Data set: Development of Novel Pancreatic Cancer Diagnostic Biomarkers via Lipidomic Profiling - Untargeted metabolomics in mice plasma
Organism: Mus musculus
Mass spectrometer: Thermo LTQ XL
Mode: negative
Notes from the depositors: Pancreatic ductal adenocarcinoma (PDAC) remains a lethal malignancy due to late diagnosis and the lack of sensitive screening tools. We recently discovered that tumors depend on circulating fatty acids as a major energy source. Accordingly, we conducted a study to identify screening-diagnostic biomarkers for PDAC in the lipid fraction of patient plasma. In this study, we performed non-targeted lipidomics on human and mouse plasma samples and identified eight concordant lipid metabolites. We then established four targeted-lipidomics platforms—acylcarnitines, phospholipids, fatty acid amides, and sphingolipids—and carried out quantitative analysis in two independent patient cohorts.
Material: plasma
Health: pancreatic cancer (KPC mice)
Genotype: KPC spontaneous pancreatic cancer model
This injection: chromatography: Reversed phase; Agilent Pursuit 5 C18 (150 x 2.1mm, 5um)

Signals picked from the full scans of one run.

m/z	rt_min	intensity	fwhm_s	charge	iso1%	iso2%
139.0	9.83	6.8e4	39	-	-	-
313.3	9.83	4.8e4	28	-	-	-
299.3	9.83	4.3e4	30	-	-	-
778.6	9.83	3.8e4	5	-	-	-
285.2	9.84	5.0e4	31	-	-	-
229.2	9.84	4.9e4	28	-	-	-
257.2	9.84	4.8e4	30	-	-	-
327.3	9.84	3.9e4	29	-	-	-
341.3	9.84	3.5e4	21	-	-	-
271.2	9.87	4.2e4	28	-	-	-
678.6	9.88	4.0e4	6	-	-	-
201.1	9.90	3.4e4	29	-	-	-
571.5	9.91	1.5e5	10	1	42	-
243.2	9.91	4.5e4	31	-	-	-
355.3	9.91	3.2e4	5	-	-	-
173.1	9.97	5.4e4	35	-	-	-
249.0	10.02	1.3e5	38	-	-	-
181.0	10.02	8.0e4	40	-	-	-
157.0	10.02	4.9e4	31	-	-	-
316.9	10.05	6.9e4	38	-	-	-
103.0	10.06	3.0e4	13	-	-	-
155.0	10.14	5.0e4	35	-	-	-
229.2	10.19	3.0e4	7	-	-	-
77.2	10.23	2.0e4	8	-	-	-
831.7	10.31	2.6e4	9	-	-	-
187.0	10.33	4.3e4	53	-	-	-
857.7	10.36	8.6e4	15	1	54	-
171.0	10.37	1.8e4	7	-	-	-
138.0	10.39	2.2e4	18	-	-	-
239.1	10.40	2.4e4	22	-	-	-
842.7	10.42	2.4e4	7	-	-	-
698.6	10.47	1.2e5	11	1	45	-
115.3	10.49	4.6e4	20	-	-	-
77.2	10.49	3.3e4	14	-	-	-
271.2	10.55	2.9e4	15	-	-	-
285.2	10.58	3.0e4	11	-	-	-
299.3	10.58	3.0e4	13	-	-	-
201.1	10.58	2.6e4	12	-	-	-
243.2	10.59	3.3e4	15	-	-	-
313.3	10.59	2.7e4	9	-	-	-
257.2	10.62	3.8e4	16	-	-	-
656.6	10.69	4.3e4	10	-	-	-
692.6	10.70	4.5e5	12	1	47	11
666.6	10.70	2.0e5	12	1	43	-
683.6	10.71	5.0e4	11	-	-	-
146.0	10.74	3.7e4	11	-	-	-
257.2	10.74	3.6e4	4	-	-	-
682.6	10.76	1.0e5	12	-	-	-
285.2	10.92	3.8e4	90	-	-	-
201.1	10.92	2.8e4	27	-	-	-
327.3	10.92	2.7e4	23	-	-	-
313.3	11.01	3.1e4	31	-	-	-
257.2	11.02	3.7e4	54	-	-	-
229.2	11.02	3.2e4	21	-	-	-
306.9	11.02	2.7e4	20	-	-	-
243.2	11.21	3.4e4	116	-	-	-
299.3	11.22	3.6e4	67	-	-	-
187.1	11.31	3.2e4	32	-	-	-
712.6	11.33	1.5e5	12	1	45	-
146.0	11.33	4.3e4	29	-	-	-
856.7	11.33	4.0e4	10	-	-	-
115.3	11.33	3.8e4	12	-	-	-
187.1	11.47	2.5e4	9	-	-	-
306.9	11.54	2.8e4	7	-	-	-
680.6	11.68	1.4e5	12	1	48	-
670.6	11.68	4.2e4	10	-	-	-
146.0	11.69	3.9e4	11	-	-	-
229.2	11.69	3.8e4	40	-	-	-
599.5	11.79	2.9e5	12	1	40	-
306.9	11.85	4.6e4	42	-	-	-
257.2	11.85	3.5e4	55	-	-	-
271.2	11.85	2.9e4	6	-	-	-
271.2	12.15	2.6e4	17	-	-	-
175.0	12.17	3.4e4	65	-	-	-
157.0	12.26	7.5e4	100	-	-	-
111.0	12.26	4.7e4	130	-	-	-
115.3	12.26	4.2e4	15	-	-	-
187.0	12.26	3.4e4	55	-	-	-
138.0	12.26	2.8e4	25	-	-	-
127.0	12.26	2.8e4	36	-	-	-
613.5	12.43	2.8e4	12	-	-	-
187.1	12.50	3.4e4	14	-	-	-
115.3	12.50	3.3e4	14	-	-	-
271.2	12.51	2.3e4	8	-	-	-
285.2	12.53	2.7e4	17	-	-	-
299.3	12.53	2.5e4	14	-	-	-
187.1	12.71	2.6e4	7	-	-	-
694.6	12.76	2.4e5	14	1	43	-
685.6	12.76	3.2e4	7	-	-	-
684.6	12.81	7.1e4	14	-	-	-
115.3	12.85	3.7e4	54	-	-	-
146.0	12.85	3.2e4	5	-	-	-
129.0	12.85	2.5e4	10	-	-	-
313.3	13.01	2.5e4	9	-	-	-
229.2	13.02	2.8e4	111	-	-	-
313.3	13.46	2.7e4	54	-	-	-
187.0	13.50	2.0e4	5	-	-	-
299.3	13.54	2.9e4	157	-	-	-
327.3	13.62	2.0e4	5	-	-	-
115.3	13.70	2.6e4	21	-	-	-
327.3	13.94	1.8e4	3	-	-	-
187.0	14.03	1.8e4	5	-	-	-
173.1	14.16	2.7e4	20	-	-	-
257.2	14.18	3.0e4	207	-	-	-
271.2	14.24	2.6e4	79	-	-	-
627.6	14.25	1.5e5	16	1	40	-
285.2	14.27	2.9e4	213	-	-	-
115.3	14.49	2.4e4	10	-	-	-
173.1	14.53	2.6e4	12	-	-	-
141.0	14.53	2.4e4	19	-	-	-
271.2	14.54	2.4e4	35	-	-	-
452.9	14.83	2.7e4	8	-	-	-
146.0	14.83	2.4e4	6	-	-	-
115.3	14.84	3.0e4	12	-	-	-
229.2	14.91	2.5e4	20	-	-	-
173.1	14.93	2.4e4	12	-	-	-
313.3	14.98	2.3e4	12	-	-	-
271.2	14.99	2.3e4	18	-	-	-
243.1	15.08	3.1e4	229	-	-	-
173.1	15.18	2.8e4	7	-	-	-
243.2	15.19	2.3e4	21	-	-	-
173.1	15.43	2.8e4	11	-	-	-
271.2	15.43	2.5e4	8	-	-	-
243.2	15.50	2.1e4	11	-	-	-
452.9	15.65	2.1e4	9	-	-	-
299.3	15.70	2.2e4	10	-	-	-
271.2	15.93	2.3e4	25	-	-	-
115.3	15.94	2.9e4	40	-	-	-
229.2	15.95	2.3e4	21	-	-	-
243.2	16.23	2.2e4	16	-	-	-
115.3	16.28	2.6e4	8	-	-	-
257.2	16.55	2.4e4	15	-	-	-
115.3	16.57	2.7e4	11	-	-	-
285.2	16.58	2.3e4	21	-	-	-
299.3	16.70	2.2e4	12	-	-	-
257.2	16.73	2.4e4	15	-	-	-
187.0	16.77	2.1e4	11	-	-	-
243.2	16.88	2.0e4	7	-	-	-
139.0	17.08	1.2e5	37	-	-	-
97.0	17.18	3.6e4	28	-	-	-
219.0	17.25	3.0e4	14	-	-	-
238.9	17.44	8.8e4	50	-	-	-
306.9	17.44	7.4e4	29	-	-	-
130.0	17.44	4.6e4	22	-	-	-
159.0	17.50	8.1e4	6	-	-	-
111.0	17.50	4.4e4	4	-	-	-
155.0	17.55	3.3e5	14	-	-	-
384.9	17.57	2.8e5	15	-	-	-
129.0	17.57	1.0e5	17	-	-	-
452.9	17.57	1.0e5	11	-	-	-
113.0	17.58	1.9e6	17	-	-	-
249.0	17.58	1.1e6	16	-	-	-
316.9	17.58	7.1e5	15	-	-	-
181.0	17.58	6.0e5	15	-	-	-
242.9	17.62	4.3e5	18	-	-	-
159.0	17.62	3.5e5	6	-	-	-
227.0	17.62	2.3e5	14	-	-	-
310.9	17.62	2.0e5	13	-	-	-
378.9	17.62	1.4e5	9	-	-	-
295.0	17.62	1.2e5	10	-	-	-
103.0	17.62	7.7e4	65	-	-	-
164.9	17.71	1.1e5	21	-	-	-
175.0	17.72	1.4e6	13	-	-	-
159.0	17.72	4.3e5	10	1	13	-
304.9	17.72	3.2e5	8	-	-	-
161.0	17.72	2.5e5	12	-	-	-
288.9	17.72	2.2e5	7	-	-	-
262.9	17.72	1.1e5	7	-	-	-
173.0	17.72	7.3e4	18	-	-	-
145.0	17.72	6.9e4	4	-	-	-
189.0	17.73	2.3e5	12	-	-	-
147.0	17.74	6.0e4	12	-	-	-
131.0	17.74	5.6e4	3	-	-	-
139.0	17.76	5.6e4	38	-	-	-
130.0	18.06	3.6e4	75	-	-	-
219.0	19.18	2.9e4	34	-	-	-
184.9	19.80	2.9e4	33	-	-	-
